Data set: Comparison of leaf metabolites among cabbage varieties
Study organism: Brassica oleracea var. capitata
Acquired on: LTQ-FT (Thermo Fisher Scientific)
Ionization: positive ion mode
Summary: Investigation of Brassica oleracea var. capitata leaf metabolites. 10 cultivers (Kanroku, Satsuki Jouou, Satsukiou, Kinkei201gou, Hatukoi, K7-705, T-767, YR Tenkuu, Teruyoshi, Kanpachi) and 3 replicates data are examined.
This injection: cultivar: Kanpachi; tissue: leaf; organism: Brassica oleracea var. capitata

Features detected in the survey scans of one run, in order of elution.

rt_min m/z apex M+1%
43.58 782.570 4.9e4 -
43.58 338.341 4.3e4 -
43.58 327.271 1.9e4 -
43.58 540.622 1.1e4 -
43.58 726.344 8.4e3 -
43.61 818.413 1.6e4 -
43.61 759.481 1.3e4 -
43.61 933.613 7.7e3 -
43.61 664.465 6.7e3 -
43.64 469.353 4.2e4 -
43.67 541.281 3.4e4 -
43.70 934.638 1.4e4 -
43.70 833.498 8.2e3 -
43.73 463.130 2.6e4 39
43.73 697.480 1.2e4 -
43.73 810.454 1.1e4 -
43.76 269.813 1.1e4 -
43.76 611.263 5.6e3 -
43.79 609.269 3.8e4 -
43.79 266.232 3.0e4 -
43.79 754.554 1.5e4 -
43.79 932.576 1.3e4 51
43.79 224.185 1.2e4 -
43.79 707.432 1.0e4 -
43.79 1120.658 8.5e3 -
43.79 834.909 7.8e3 -
43.83 308.000 3.1e4 -
43.83 470.357 1.9e4 -
43.86 382.029 3.1e4 -
43.86 665.494 2.0e4 -
43.86 1101.615 1.6e4 -
43.86 733.465 1.4e4 -
43.86 1134.744 7.5e3 -
43.89 783.573 2.3e4 -
43.89 915.604 2.3e4 -
43.89 309.997 1.8e4 -
43.92 753.551 2.8e4 -
43.96 381.035 4.3e4 -
43.99 236.177 8.9e3 -
44.02 671.464 1.5e4 -
